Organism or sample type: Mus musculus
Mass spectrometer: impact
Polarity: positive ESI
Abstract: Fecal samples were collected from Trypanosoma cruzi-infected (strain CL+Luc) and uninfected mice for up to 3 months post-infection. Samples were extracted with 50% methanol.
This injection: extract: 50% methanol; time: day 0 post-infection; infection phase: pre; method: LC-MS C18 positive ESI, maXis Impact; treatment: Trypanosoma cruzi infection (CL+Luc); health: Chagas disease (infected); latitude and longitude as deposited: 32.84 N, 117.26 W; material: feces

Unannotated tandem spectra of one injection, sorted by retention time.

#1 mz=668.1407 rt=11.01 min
117.0961 = 44%
175.1380 = 38%
186.1289 = 26%
313.2033 = 30%
331.2130 = 27%
351.2292 = 36%
371.2442 = 29%
380.2504 = 59%
389.2545 = 72%
409.2714 = 79%
409.7731 = 34%
438.2921 = 88%
438.7938 = 39%
447.2967 = 100%
448.2990 = 24%
467.3134 = 80%
467.8162 = 36%
496.3348 = 65%
496.8364 = 33%
505.3383 = 80%
506.3429 = 26%
525.3556 = 45%
525.8568 = 26%
554.3774 = 29%
563.3801 = 74%
564.3829 = 25%
621.4217 = 89%
622.4254 = 32%

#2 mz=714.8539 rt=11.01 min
117.0964 = 100%
157.1263 = 51%
175.1374 = 78%
233.1796 = 60%
361.2231 = 40%
389.2563 = 56%
395.2539 = 55%
409.2714 = 48%
419.2660 = 70%
424.2781 = 74%
438.2927 = 57%
447.2984 = 76%
453.2956 = 60%
467.3150 = 52%
477.3069 = 55%
482.3186 = 57%
496.3354 = 40%
505.3382 = 75%
511.3407 = 53%
535.3482 = 63%
563.3795 = 60%
593.3918 = 54%
621.4236 = 62%
651.4326 = 62%
667.4612 = 41%
667.7933 = 43%
679.4645 = 74%
709.4749 = 72%

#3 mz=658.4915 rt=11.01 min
99.0857 = 25%
115.0808 = 22%
117.0964 = 95%
157.1095 = 25%
157.1261 = 34%
175.1378 = 67%
186.1290 = 24%
233.1801 = 30%
313.2015 = 38%
331.2124 = 27%
351.2277 = 22%
371.2445 = 23%
380.2495 = 45%
389.2552 = 70%
409.2722 = 59%
438.2925 = 65%
438.7935 = 33%
447.2977 = 100%
448.3014 = 24%
467.3144 = 64%
467.8162 = 30%
496.3343 = 48%
505.3371 = 69%
525.3556 = 22%
563.3818 = 67%
621.4230 = 57%
655.6989 = 32%
655.9470 = 22%

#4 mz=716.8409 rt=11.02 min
117.0961 = 100%
157.1267 = 51%
175.1378 = 65%
361.2240 = 49%
366.2334 = 62%
380.2511 = 69%
389.2547 = 68%
395.2560 = 67%
409.2698 = 85%
419.2643 = 77%
424.2744 = 86%
438.2917 = 84%
438.7961 = 52%
447.2967 = 86%
453.2974 = 95%
467.3140 = 66%
477.3064 = 69%
482.3202 = 95%
496.3337 = 59%
505.3388 = 82%
511.3376 = 72%
540.3617 = 63%
563.3819 = 63%
593.3906 = 52%
621.4224 = 89%
651.4318 = 64%
679.4639 = 94%
709.4776 = 75%

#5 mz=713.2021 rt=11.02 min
117.0958 = 84%
175.1374 = 71%
233.1795 = 54%
361.2247 = 48%
380.2524 = 51%
389.2549 = 50%
395.2557 = 63%
395.7559 = 39%
409.2708 = 59%
419.2655 = 65%
424.2776 = 70%
438.2935 = 52%
447.2946 = 89%
453.2977 = 100%
467.3121 = 52%
477.3071 = 57%
482.3181 = 66%
496.3340 = 51%
505.3403 = 59%
511.3399 = 60%
535.3507 = 52%
563.3823 = 56%
593.3917 = 43%
621.4213 = 64%
651.4324 = 59%
667.7906 = 39%
679.4620 = 68%
709.4753 = 73%

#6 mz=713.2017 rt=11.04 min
117.0950 = 98%
175.1363 = 88%
233.1781 = 51%
366.2342 = 51%
380.2484 = 52%
389.2522 = 77%
395.2532 = 80%
409.2687 = 70%
419.2619 = 82%
424.2745 = 100%
438.2888 = 57%
447.2951 = 91%
453.2943 = 84%
467.3129 = 65%
477.3043 = 83%
482.3151 = 86%
482.8177 = 46%
496.3317 = 52%
505.3363 = 88%
511.3345 = 57%
535.3459 = 55%
563.3784 = 73%
593.3881 = 54%
621.4176 = 72%
651.4286 = 77%
667.7904 = 45%
679.4597 = 88%
709.4704 = 98%

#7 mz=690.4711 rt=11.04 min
99.0850 = 2%
117.0979 = 4%
175.1405 = 3%
447.2974 = 2%
667.4558 = 85%
667.7916 = 100%
668.1239 = 59%
668.4597 = 33%
668.7980 = 11%
670.9431 = 3%
671.1992 = 2%
671.4487 = 3%
686.8011 = 7%
687.1381 = 13%
687.4681 = 14%
687.8072 = 4%
688.4694 = 3%

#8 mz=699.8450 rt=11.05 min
117.0954 = 63%
157.1273 = 37%
175.1371 = 49%
186.1275 = 28%
233.1788 = 35%
380.2487 = 28%
389.2528 = 47%
402.2643 = 28%
409.2653 = 32%
431.2815 = 30%
433.2787 = 40%
438.2923 = 38%
447.2909 = 58%
460.3042 = 37%
489.3226 = 31%
491.3211 = 40%
505.3352 = 29%
563.3781 = 31%
607.3999 = 43%
621.4171 = 36%
665.4457 = 40%
679.4645 = 35%
682.1322 = 37%
682.4648 = 33%
696.8080 = 79%
697.1444 = 100%
697.4734 = 84%
697.8114 = 55%

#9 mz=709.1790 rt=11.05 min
87.0493 = 33%
99.0847 = 35%
108.0911 = 29%
115.0804 = 41%
117.0957 = 100%
157.1268 = 46%
175.1361 = 78%
233.1788 = 38%
361.2209 = 33%
389.2538 = 36%
419.2633 = 37%
424.2769 = 30%
438.2882 = 29%
447.2953 = 52%
453.2939 = 34%
467.3120 = 28%
477.3074 = 51%
482.3143 = 35%
496.3351 = 28%
505.3369 = 40%
535.3453 = 39%
563.3760 = 43%
593.3897 = 40%
621.4173 = 48%
651.4299 = 38%
667.4548 = 35%
667.7932 = 32%
679.4608 = 32%

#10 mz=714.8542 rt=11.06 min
99.0853 = 40%
115.0797 = 42%
117.0956 = 100%
157.1266 = 53%
175.1371 = 74%
233.1785 = 46%
361.2209 = 41%
380.2468 = 41%
389.2527 = 63%
395.2531 = 43%
409.2685 = 62%
419.2623 = 56%
424.2727 = 70%
438.2912 = 49%
447.2931 = 89%
453.2944 = 53%
467.3124 = 44%
477.3043 = 57%
482.3174 = 56%
505.3372 = 83%
511.3357 = 58%
535.3455 = 59%
563.3774 = 65%
593.3869 = 52%
621.4192 = 70%
651.4293 = 58%
679.4603 = 71%
709.4720 = 63%

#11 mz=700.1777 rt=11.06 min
115.0796 = 43%
117.0957 = 100%
157.1262 = 41%
175.1371 = 66%
373.2426 = 33%
389.2521 = 40%
402.2632 = 38%
409.2695 = 46%
431.2805 = 42%
433.2769 = 56%
438.2908 = 44%
447.2953 = 77%
460.3005 = 42%
467.3085 = 46%
489.3219 = 47%
491.3218 = 56%
505.3366 = 57%
518.3433 = 35%
525.3538 = 37%
549.3607 = 47%
563.3756 = 61%
607.4026 = 49%
621.4203 = 44%
665.4443 = 53%
679.4576 = 69%
696.8083 = 51%
697.1427 = 78%
697.4761 = 65%

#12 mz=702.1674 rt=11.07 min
99.0851 = 45%
117.0963 = 84%
157.1257 = 57%
175.1369 = 58%
375.2373 = 53%
380.2494 = 47%
389.2534 = 62%
402.2594 = 57%
409.2681 = 62%
431.2805 = 100%
433.2787 = 55%
438.2884 = 77%
447.2915 = 95%
460.3038 = 90%
467.3089 = 66%
489.3247 = 68%
489.8240 = 42%
491.3194 = 63%
496.3346 = 78%
505.3351 = 61%
518.3444 = 65%
525.3514 = 45%
563.3787 = 74%
621.4191 = 64%
665.4439 = 59%
679.4629 = 76%
682.1351 = 50%
682.4608 = 46%

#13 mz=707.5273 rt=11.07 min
99.0858 = 31%
108.0909 = 46%
115.0803 = 33%
117.0953 = 100%
157.1251 = 44%
175.1367 = 99%
233.1777 = 44%
361.2195 = 37%
389.2539 = 39%
409.2663 = 35%
419.2633 = 54%
424.2745 = 54%
447.2963 = 44%
453.2963 = 41%
477.3053 = 38%
482.3161 = 41%
496.3295 = 39%
505.3332 = 31%
535.3444 = 31%
563.3787 = 42%
593.3844 = 38%
621.4181 = 41%
667.7910 = 31%
679.4605 = 36%
682.1304 = 38%
682.4725 = 77%
682.8027 = 40%
687.1420 = 30%

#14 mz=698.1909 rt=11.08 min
99.0848 = 38%
117.0959 = 100%
157.1267 = 38%
175.1369 = 59%
233.1768 = 34%
373.2394 = 34%
375.2381 = 51%
380.2473 = 32%
389.2542 = 49%
402.2625 = 54%
409.2687 = 38%
431.2818 = 58%
433.2797 = 56%
438.2898 = 47%
447.2943 = 73%
460.3016 = 44%
467.3118 = 48%
489.3230 = 51%
489.8261 = 37%
491.3210 = 57%
505.3372 = 64%
518.3436 = 36%
549.3631 = 51%
563.3790 = 50%
607.4028 = 49%
621.4177 = 57%
665.4444 = 45%
679.4579 = 54%

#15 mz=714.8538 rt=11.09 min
99.0861 = 55%
117.0960 = 100%
157.1270 = 52%
175.1380 = 80%
233.1795 = 47%
361.2231 = 43%
389.2542 = 57%
395.2570 = 54%
409.2703 = 50%
419.2654 = 70%
424.2768 = 67%
438.2906 = 54%
447.2967 = 86%
453.2970 = 60%
467.3130 = 61%
477.3067 = 71%
482.3177 = 70%
496.3329 = 46%
505.3376 = 82%
511.3380 = 48%
535.3461 = 54%
540.3591 = 46%
563.3784 = 71%
593.3911 = 55%
621.4196 = 70%
651.4326 = 66%
679.4626 = 71%
709.4752 = 65%

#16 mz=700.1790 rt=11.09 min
99.0863 = 43%
117.0960 = 100%
157.1257 = 56%
175.1376 = 88%
186.1268 = 36%
233.1789 = 54%
375.2414 = 45%
389.2537 = 57%
402.2627 = 50%
409.2710 = 43%
431.2838 = 80%
433.2824 = 65%
438.2909 = 63%
447.2960 = 84%
460.3077 = 58%
467.3119 = 55%
489.3235 = 58%
491.3219 = 73%
505.3364 = 76%
518.3473 = 45%
525.3561 = 35%
547.3644 = 36%
549.3627 = 66%
563.3787 = 62%
607.4055 = 62%
621.4209 = 66%
665.4479 = 75%
679.4655 = 72%

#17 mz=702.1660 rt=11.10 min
117.0962 = 100%
175.1377 = 57%
186.1294 = 45%
373.2422 = 45%
375.2394 = 59%
380.2501 = 61%
389.2549 = 71%
402.2617 = 75%
409.2698 = 71%
431.2827 = 78%
433.2805 = 77%
438.2916 = 83%
447.2950 = 85%
460.3043 = 90%
467.3122 = 74%
489.3256 = 86%
491.3234 = 65%
496.3336 = 75%
505.3366 = 66%
518.3469 = 59%
525.3535 = 44%
547.3653 = 50%
549.3655 = 66%
563.3806 = 78%
607.4067 = 58%
621.4221 = 76%
665.4467 = 67%
679.4619 = 70%

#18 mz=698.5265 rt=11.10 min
117.0960 = 100%
157.1270 = 40%
175.1373 = 79%
233.1789 = 42%
373.2417 = 44%
375.2397 = 59%
380.2493 = 51%
389.2546 = 64%
402.2636 = 48%
409.2686 = 64%
431.2825 = 85%
433.2805 = 89%
438.2932 = 76%
447.2969 = 85%
460.3062 = 83%
467.3126 = 57%
489.3248 = 70%
491.3224 = 73%
496.3327 = 54%
505.3375 = 80%
518.3478 = 52%
547.3693 = 43%
549.3664 = 53%
563.3788 = 69%
607.4056 = 62%
621.4227 = 70%
665.4473 = 60%
679.4623 = 86%

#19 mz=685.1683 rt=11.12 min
99.0855 = 15%
115.0782 = 15%
117.0953 = 31%
175.1375 = 24%
186.1283 = 16%
233.1793 = 17%
380.2483 = 24%
389.2506 = 32%
409.2695 = 36%
438.2912 = 33%
438.7916 = 19%
447.2942 = 45%
467.3104 = 29%
467.8146 = 20%
496.3335 = 27%
496.8334 = 15%
505.3363 = 45%
525.3539 = 21%
563.3775 = 32%
621.4199 = 40%
667.4582 = 23%
667.7926 = 24%
679.4613 = 36%
682.1328 = 80%
682.2028 = 33%
682.4672 = 100%
682.8022 = 51%
683.1375 = 27%

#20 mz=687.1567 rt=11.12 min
115.0793 = 32%
117.0956 = 72%
157.1089 = 33%
175.1372 = 62%
313.2013 = 36%
351.2250 = 34%
380.2487 = 68%
389.2517 = 84%
409.2696 = 85%
409.7707 = 37%
438.2905 = 98%
438.7950 = 47%
447.2953 = 97%
467.3128 = 95%
467.8167 = 40%
496.3319 = 76%
496.8355 = 43%
505.3366 = 84%
525.3504 = 55%
554.3730 = 43%
563.3784 = 95%
621.4186 = 93%
622.4240 = 33%
667.4569 = 100%
667.7924 = 84%
668.1259 = 53%
679.4604 = 94%
680.4617 = 39%

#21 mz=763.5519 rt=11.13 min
87.0486 = 29%
99.0857 = 42%
115.0791 = 38%
117.0955 = 100%
157.1268 = 67%
175.1367 = 74%
233.1788 = 51%
388.2467 = 26%
419.2638 = 27%
439.2812 = 37%
447.2957 = 29%
468.3001 = 27%
482.3168 = 34%
497.3219 = 39%
505.3388 = 36%
526.3423 = 27%
555.3641 = 38%
563.3742 = 26%
621.4156 = 37%
679.4598 = 39%
716.1572 = 32%
716.4906 = 28%
737.5014 = 36%
739.4822 = 35%
753.4974 = 27%
759.8547 = 28%
760.1772 = 35%
760.5197 = 50%

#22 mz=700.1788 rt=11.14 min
99.0856 = 49%
117.0954 = 100%
157.1260 = 43%
175.1363 = 81%
186.1291 = 43%
373.2389 = 44%
375.2380 = 76%
380.2470 = 46%
389.2520 = 74%
402.2601 = 58%
409.2685 = 63%
431.2816 = 89%
433.2781 = 87%
438.2910 = 72%
447.2949 = 96%
460.3023 = 76%
467.3116 = 60%
489.3226 = 71%
491.3190 = 80%
496.3320 = 50%
505.3345 = 93%
518.3444 = 59%
549.3619 = 76%
563.3760 = 84%
607.4031 = 70%
621.4180 = 87%
665.4444 = 82%
679.4602 = 91%

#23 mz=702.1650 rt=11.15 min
117.0955 = 80%
175.1368 = 76%
373.2390 = 57%
375.2368 = 64%
380.2487 = 59%
389.2526 = 72%
402.2609 = 83%
409.2684 = 80%
431.2821 = 98%
431.7846 = 50%
433.2787 = 85%
438.2894 = 96%
447.2933 = 92%
460.3023 = 100%
467.3105 = 74%
489.3218 = 78%
491.3193 = 65%
496.3315 = 61%
505.3350 = 80%
518.3450 = 69%
525.3517 = 45%
547.3636 = 57%
549.3615 = 59%
563.3770 = 73%
607.4021 = 67%
621.4169 = 73%
665.4457 = 81%
679.4584 = 92%

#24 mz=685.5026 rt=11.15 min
99.0857 = 32%
117.0957 = 72%
157.1248 = 32%
175.1368 = 52%
186.1277 = 37%
233.1775 = 31%
313.2010 = 33%
371.2423 = 29%
380.2496 = 50%
389.2549 = 72%
409.2698 = 65%
409.7720 = 30%
438.2903 = 87%
438.7913 = 41%
447.2950 = 100%
467.3105 = 79%
467.8119 = 37%
496.3320 = 56%
505.3366 = 100%
525.3530 = 44%
554.3724 = 32%
563.3772 = 86%
621.4200 = 83%
679.4588 = 98%
680.4603 = 35%
682.1318 = 34%
682.4646 = 71%
682.7987 = 36%

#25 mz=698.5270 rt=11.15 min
117.0954 = 93%
175.1364 = 69%
373.2397 = 51%
375.2368 = 70%
380.2482 = 52%
389.2523 = 61%
402.2615 = 63%
409.2697 = 65%
431.2809 = 69%
433.2794 = 77%
438.2891 = 72%
447.2938 = 100%
460.3033 = 74%
460.8044 = 43%
467.3109 = 66%
489.3219 = 70%
491.3207 = 67%
496.3307 = 57%
505.3351 = 86%
518.3437 = 52%
525.3528 = 43%
547.3652 = 45%
549.3611 = 56%
563.3773 = 70%
607.4040 = 56%
621.4174 = 70%
665.4430 = 67%
679.4594 = 79%

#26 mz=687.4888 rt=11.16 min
117.0958 = 54%
175.1367 = 39%
186.1283 = 30%
233.1785 = 27%
313.2004 = 33%
331.2121 = 28%
351.2260 = 35%
371.2408 = 33%
380.2484 = 60%
389.2517 = 71%
409.2696 = 83%
409.7696 = 35%
438.2905 = 96%
438.7911 = 44%
447.2935 = 100%
467.3112 = 81%
467.8130 = 49%
496.3318 = 60%
496.8332 = 34%
505.3339 = 75%
525.3533 = 43%
525.8536 = 29%
554.3723 = 32%
563.3752 = 67%
621.4178 = 75%
622.4231 = 34%
679.4601 = 83%
680.4607 = 34%

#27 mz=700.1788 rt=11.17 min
99.0854 = 46%
117.0962 = 100%
157.1263 = 49%
175.1370 = 68%
375.2386 = 56%
380.2513 = 44%
389.2525 = 64%
402.2619 = 66%
409.2699 = 57%
431.2829 = 75%
431.7838 = 40%
433.2794 = 85%
438.2905 = 57%
447.2956 = 91%
460.3052 = 80%
467.3117 = 61%
489.3230 = 62%
489.8283 = 41%
491.3211 = 68%
496.3345 = 56%
505.3370 = 81%
518.3479 = 44%
549.3643 = 65%
563.3798 = 80%
607.4055 = 73%
621.4203 = 77%
665.4470 = 72%
679.4641 = 87%

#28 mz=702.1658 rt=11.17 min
117.0955 = 76%
175.1368 = 66%
373.2407 = 62%
375.2373 = 63%
380.2490 = 63%
389.2534 = 67%
402.2617 = 90%
409.2696 = 85%
431.2841 = 99%
433.2790 = 87%
438.2899 = 92%
447.2967 = 100%
460.3040 = 79%
460.8076 = 51%
467.3126 = 88%
489.3224 = 80%
491.3214 = 64%
496.3338 = 66%
505.3376 = 73%
518.3470 = 72%
525.3527 = 51%
547.3647 = 60%
549.3641 = 55%
563.3784 = 64%
607.4057 = 63%
621.4206 = 75%
665.4457 = 81%
679.4620 = 87%

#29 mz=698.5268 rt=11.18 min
117.0954 = 93%
175.1376 = 65%
313.2018 = 45%
373.2413 = 53%
375.2385 = 61%
389.2534 = 74%
402.2619 = 64%
409.2712 = 70%
431.2818 = 78%
433.2781 = 79%
438.2906 = 76%
447.2945 = 100%
460.3033 = 78%
467.3119 = 75%
489.3220 = 71%
491.3210 = 75%
496.3326 = 66%
505.3385 = 78%
518.3456 = 53%
547.3679 = 49%
549.3630 = 59%
563.3795 = 68%
607.4041 = 71%
621.4194 = 75%
665.4460 = 73%
679.4625 = 89%
696.7133 = 45%
696.9639 = 45%

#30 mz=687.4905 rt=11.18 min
117.0956 = 51%
175.1376 = 47%
186.1276 = 29%
313.2023 = 30%
351.2289 = 28%
371.2431 = 27%
380.2494 = 66%
380.7511 = 26%
389.2538 = 69%
409.2705 = 99%
409.7714 = 36%
438.2896 = 95%
438.7924 = 47%
447.2948 = 97%
467.3121 = 100%
467.8143 = 42%
496.3327 = 82%
496.8362 = 40%
505.3371 = 74%
506.3393 = 29%
525.3528 = 56%
525.8549 = 34%
554.3750 = 38%
563.3785 = 70%
621.4211 = 82%
622.4247 = 30%
679.4620 = 90%
680.4650 = 39%

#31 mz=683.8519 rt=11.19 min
117.0958 = 56%
157.1263 = 25%
175.1373 = 46%
186.1281 = 26%
233.1789 = 30%
313.2023 = 29%
331.2123 = 24%
351.2284 = 25%
380.2483 = 51%
389.2536 = 68%
409.2695 = 75%
409.7729 = 25%
438.2902 = 73%
438.7938 = 37%
447.2948 = 100%
467.3122 = 76%
467.8139 = 34%
496.3329 = 55%
496.8347 = 28%
505.3374 = 83%
525.3546 = 44%
525.8547 = 24%
554.3741 = 28%
563.3782 = 71%
621.4208 = 82%
622.4234 = 26%
679.4625 = 87%
680.4653 = 36%

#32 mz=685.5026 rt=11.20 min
117.0957 = 58%
157.1263 = 22%
175.1371 = 46%
186.1280 = 24%
233.1794 = 30%
313.2021 = 26%
331.2132 = 25%
351.2297 = 23%
380.2489 = 44%
389.2536 = 65%
409.2699 = 59%
409.7696 = 24%
438.2896 = 70%
438.7922 = 30%
447.2950 = 100%
467.3121 = 60%
467.8148 = 31%
496.3326 = 46%
505.3374 = 81%
506.3410 = 26%
525.3533 = 38%
554.3740 = 27%
563.3781 = 68%
564.3817 = 24%
621.4221 = 81%
622.4237 = 28%
679.4617 = 79%
680.4659 = 34%

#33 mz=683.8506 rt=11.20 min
117.0957 = 62%
157.1093 = 27%
157.1258 = 29%
175.1373 = 52%
186.1281 = 27%
233.1791 = 31%
313.2027 = 31%
351.2280 = 36%
371.2439 = 26%
380.2501 = 57%
389.2535 = 72%
409.2703 = 64%
409.7731 = 30%
438.2916 = 84%
438.7932 = 35%
447.2953 = 100%
467.3108 = 71%
467.8140 = 35%
496.3325 = 60%
505.3370 = 84%
525.3556 = 46%
525.8557 = 26%
554.3759 = 29%
563.3781 = 71%
621.4205 = 90%
622.4249 = 26%
679.4621 = 95%
680.4675 = 35%

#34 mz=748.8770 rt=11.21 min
99.0863 = 41%
117.0961 = 100%
157.1272 = 48%
175.1380 = 100%
233.1779 = 51%
347.2069 = 32%
389.2536 = 37%
405.2460 = 37%
409.2697 = 39%
438.2902 = 38%
446.2886 = 46%
447.2939 = 45%
463.2918 = 40%
467.3111 = 35%
475.3100 = 55%
504.3327 = 39%
505.3369 = 57%
533.3516 = 36%
563.3781 = 55%
579.3767 = 34%
591.3951 = 31%
621.4185 = 48%
637.4150 = 39%
679.4580 = 46%
695.4562 = 42%
701.4808 = 37%
701.8189 = 48%
737.5023 = 51%

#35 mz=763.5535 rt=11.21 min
87.0500 = 43%
99.0858 = 47%
115.0792 = 52%
117.0961 = 100%
157.1268 = 61%
175.1375 = 95%
233.1787 = 43%
381.2416 = 47%
389.2549 = 49%
391.2324 = 46%
409.2704 = 44%
438.2937 = 52%
439.2806 = 54%
447.2971 = 57%
467.3107 = 49%
468.3020 = 79%
497.3211 = 74%
505.3377 = 63%
507.3192 = 43%
526.3430 = 49%
555.3657 = 63%
563.3787 = 63%
621.4186 = 51%
623.4055 = 49%
679.4635 = 74%
681.4420 = 58%
737.5024 = 72%
739.4811 = 53%

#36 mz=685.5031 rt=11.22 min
117.0961 = 62%
157.1267 = 25%
175.1380 = 48%
186.1289 = 30%
233.1788 = 25%
313.2030 = 27%
351.2279 = 25%
371.2447 = 28%
380.2505 = 45%
389.2542 = 73%
409.2703 = 66%
409.7725 = 29%
438.2921 = 82%
438.7938 = 34%
447.2963 = 100%
467.3130 = 72%
467.8153 = 34%
496.3339 = 52%
496.8347 = 31%
505.3375 = 86%
506.3419 = 25%
525.3559 = 45%
525.8557 = 25%
563.3799 = 73%
621.4217 = 85%
622.4232 = 30%
679.4636 = 95%
680.4680 = 38%

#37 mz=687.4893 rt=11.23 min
117.0963 = 59%
157.1085 = 29%
175.1378 = 38%
186.1281 = 32%
313.2030 = 35%
331.2133 = 27%
351.2292 = 36%
371.2448 = 31%
380.2504 = 71%
389.2551 = 79%
409.2708 = 89%
409.7729 = 37%
438.2919 = 100%
438.7943 = 46%
447.2964 = 93%
467.3138 = 97%
467.8148 = 50%
496.3346 = 78%
496.8363 = 43%
505.3390 = 82%
525.3550 = 57%
525.8561 = 29%
554.3764 = 40%
563.3807 = 73%
621.4219 = 83%
622.4252 = 35%
679.4641 = 100%
680.4659 = 39%

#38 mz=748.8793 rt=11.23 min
99.0860 = 38%
115.0804 = 33%
117.0964 = 100%
157.1278 = 43%
175.1377 = 72%
233.1792 = 44%
388.2462 = 41%
389.2554 = 40%
405.2486 = 34%
409.2722 = 33%
417.2675 = 46%
438.2940 = 37%
446.2905 = 52%
447.2950 = 57%
463.2899 = 39%
467.3141 = 40%
475.3116 = 51%
504.3317 = 47%
505.3353 = 43%
533.3535 = 34%
562.3748 = 37%
563.3767 = 57%
579.3757 = 33%
621.4194 = 50%
637.4160 = 37%
679.4656 = 50%
695.4567 = 50%
737.5032 = 47%

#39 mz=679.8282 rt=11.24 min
87.0498 = 23%
99.0859 = 28%
108.0911 = 22%
115.0807 = 27%
117.0957 = 80%
157.1087 = 21%
157.1267 = 30%
175.1373 = 56%
186.1287 = 28%
233.1790 = 42%
313.2014 = 21%
331.2134 = 20%
351.2293 = 20%
371.2425 = 20%
380.2508 = 41%
389.2549 = 86%
409.2711 = 48%
438.2897 = 54%
447.2959 = 100%
467.3113 = 50%
496.3342 = 41%
496.8349 = 21%
505.3375 = 86%
525.3562 = 24%
554.3782 = 20%
563.3788 = 73%
621.4220 = 69%
622.4235 = 19%

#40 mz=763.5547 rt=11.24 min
87.0493 = 32%
99.0853 = 39%
117.0965 = 100%
157.1276 = 35%
175.1375 = 66%
233.1789 = 32%
380.2503 = 33%
381.2396 = 34%
389.2549 = 39%
409.2700 = 31%
438.2916 = 37%
439.2843 = 47%
447.2955 = 48%
449.2764 = 43%
467.3112 = 42%
468.3015 = 41%
497.3239 = 38%
505.3376 = 36%
526.3468 = 47%
563.3777 = 55%
584.3897 = 34%
621.4213 = 51%
623.4000 = 34%
679.4684 = 42%
681.4464 = 34%
687.1475 = 50%
737.5040 = 49%
739.4850 = 35%

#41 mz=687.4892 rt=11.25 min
117.0960 = 54%
175.1374 = 41%
186.1288 = 33%
313.2024 = 30%
351.2287 = 32%
371.2439 = 27%
380.2500 = 60%
389.2545 = 75%
409.2709 = 91%
409.7713 = 38%
438.2916 = 97%
438.7926 = 49%
447.2959 = 100%
448.2990 = 29%
467.3121 = 97%
467.8142 = 50%
496.3328 = 76%
496.8360 = 38%
505.3374 = 80%
525.3542 = 52%
525.8577 = 33%
554.3755 = 36%
563.3785 = 72%
621.4214 = 87%
622.4246 = 30%
679.4623 = 94%
680.4658 = 43%
685.7072 = 28%

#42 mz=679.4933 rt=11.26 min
87.0493 = 26%
99.0856 = 33%
108.0914 = 32%
115.0804 = 24%
117.0963 = 89%
157.1092 = 22%
157.1262 = 27%
175.1372 = 70%
186.1289 = 29%
233.1791 = 43%
313.2026 = 24%
331.2128 = 22%
371.2433 = 23%
380.2494 = 30%
389.2547 = 70%
409.2713 = 42%
409.7742 = 22%
438.2928 = 48%
438.7946 = 24%
447.2968 = 100%
467.3129 = 48%
467.8150 = 23%
496.3332 = 40%
505.3369 = 90%
525.3553 = 29%
563.3783 = 71%
621.4207 = 75%
622.4247 = 22%

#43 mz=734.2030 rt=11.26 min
99.0853 = 37%
115.0805 = 38%
117.0962 = 88%
157.1271 = 49%
175.1375 = 73%
233.1785 = 48%
389.2567 = 45%
419.2661 = 52%
424.2773 = 56%
438.2914 = 70%
447.2957 = 65%
453.2970 = 60%
467.3120 = 50%
477.3072 = 46%
482.3198 = 78%
496.3354 = 48%
505.3382 = 57%
511.3384 = 41%
535.3468 = 51%
563.3799 = 44%
593.3894 = 47%
621.4195 = 63%
651.4280 = 61%
679.4644 = 62%
686.8087 = 69%
687.1405 = 100%
687.4744 = 56%
709.4716 = 60%

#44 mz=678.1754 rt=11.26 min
99.0858 = 26%
108.0914 = 30%
115.0800 = 30%
117.0959 = 97%
157.1091 = 25%
175.1364 = 58%
233.1799 = 37%
331.2168 = 23%
380.2500 = 50%
389.2548 = 63%
409.2698 = 72%
409.7724 = 25%
429.2859 = 23%
438.2933 = 84%
438.7968 = 33%
447.2963 = 100%
467.3118 = 73%
467.8156 = 38%
496.3350 = 68%
496.8337 = 28%
505.3387 = 80%
525.3566 = 44%
554.3755 = 25%
563.3792 = 66%
621.4213 = 61%
674.7021 = 57%
674.9515 = 58%
675.2020 = 30%

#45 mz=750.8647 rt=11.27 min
99.0858 = 47%
117.0959 = 74%
157.1264 = 49%
175.1372 = 70%
186.1292 = 49%
233.1786 = 53%
359.2273 = 45%
380.2491 = 56%
388.2453 = 74%
389.2533 = 79%
405.2482 = 53%
409.2712 = 69%
417.2670 = 91%
438.2909 = 75%
446.2888 = 80%
447.2949 = 74%
463.2899 = 52%
467.3121 = 80%
475.3098 = 100%
496.3332 = 50%
504.3302 = 81%
505.3358 = 61%
533.3499 = 73%
563.3786 = 52%
621.4197 = 77%
679.4615 = 63%
695.4557 = 49%
737.5049 = 66%

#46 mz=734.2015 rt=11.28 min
99.0866 = 41%
117.0960 = 100%
175.1372 = 80%
233.1777 = 45%
380.2500 = 46%
389.2549 = 56%
395.2562 = 44%
409.2704 = 52%
419.2619 = 67%
424.2746 = 54%
438.2943 = 56%
447.2946 = 61%
453.2965 = 59%
467.3139 = 58%
477.3058 = 59%
482.3174 = 62%
496.3317 = 46%
505.3373 = 58%
511.3392 = 63%
563.3798 = 46%
593.3875 = 42%
621.4220 = 54%
651.4318 = 51%
679.4631 = 66%
686.8061 = 49%
687.1458 = 64%
687.4724 = 41%
709.4733 = 60%

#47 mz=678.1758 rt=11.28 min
87.0489 = 25%
108.0915 = 31%
115.0808 = 29%
117.0954 = 79%
175.1375 = 71%
186.1286 = 35%
233.1786 = 42%
313.2025 = 29%
351.2281 = 26%
371.2423 = 27%
380.2491 = 69%
389.2545 = 69%
409.2717 = 76%
438.2937 = 94%
438.7932 = 36%
447.2961 = 100%
467.3129 = 71%
467.8116 = 37%
496.3347 = 62%
496.8355 = 27%
505.3376 = 76%
525.3542 = 48%
554.3745 = 24%
563.3787 = 67%
621.4183 = 49%
674.7032 = 72%
674.9542 = 71%
675.2035 = 47%

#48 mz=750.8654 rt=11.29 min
117.0961 = 83%
157.1272 = 57%
175.1377 = 66%
186.1283 = 51%
388.2472 = 65%
389.2527 = 75%
405.2479 = 59%
409.2713 = 70%
417.2677 = 100%
417.7726 = 47%
438.2931 = 56%
446.2880 = 94%
447.2953 = 99%
467.3112 = 75%
475.3081 = 94%
496.3333 = 61%
504.3311 = 99%
504.8322 = 50%
505.3373 = 82%
525.3517 = 50%
533.3531 = 62%
562.3707 = 48%
563.3785 = 69%
621.4207 = 67%
637.4144 = 53%
679.4630 = 79%
695.4576 = 57%
737.5070 = 78%

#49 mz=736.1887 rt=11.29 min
117.0959 = 77%
175.1366 = 51%
186.1285 = 51%
366.2340 = 51%
380.2504 = 51%
389.2533 = 60%
395.2549 = 66%
409.2693 = 70%
419.2656 = 57%
424.2760 = 88%
438.2918 = 80%
447.2958 = 71%
453.2972 = 87%
453.7971 = 50%
467.3124 = 68%
477.3062 = 51%
482.3180 = 100%
496.3356 = 55%
505.3383 = 59%
511.3406 = 78%
540.3604 = 50%
563.3773 = 59%
593.3897 = 51%
621.4210 = 57%
651.4322 = 65%
679.4609 = 63%
687.1444 = 56%
709.4745 = 59%

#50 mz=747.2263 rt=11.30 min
99.0855 = 62%
117.0953 = 98%
157.1269 = 67%
175.1370 = 91%
233.1778 = 73%
388.2434 = 57%
389.2549 = 75%
409.2703 = 53%
417.2678 = 86%
438.2934 = 84%
446.2893 = 100%
446.7896 = 55%
447.2953 = 87%
467.3136 = 59%
475.3094 = 96%
496.3330 = 57%
504.3305 = 98%
505.3365 = 84%
533.3504 = 62%
562.3744 = 58%
563.3746 = 72%
591.3931 = 56%
621.4191 = 72%
637.4154 = 55%
679.4608 = 90%
687.4745 = 61%
695.4626 = 64%
737.5060 = 79%

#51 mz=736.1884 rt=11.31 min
117.0957 = 68%
157.1261 = 44%
175.1371 = 57%
361.2239 = 44%
389.2552 = 63%
395.2543 = 69%
409.2689 = 60%
419.2661 = 69%
424.2754 = 92%
424.7769 = 45%
438.2921 = 61%
447.2943 = 76%
453.2971 = 100%
467.3120 = 78%
477.3080 = 62%
482.3196 = 87%
482.8178 = 51%
496.3311 = 57%
505.3370 = 74%
511.3393 = 77%
540.3595 = 54%
563.3779 = 55%
569.3787 = 43%
621.4237 = 61%
651.4301 = 57%
679.4636 = 71%
687.1406 = 64%
709.4722 = 65%
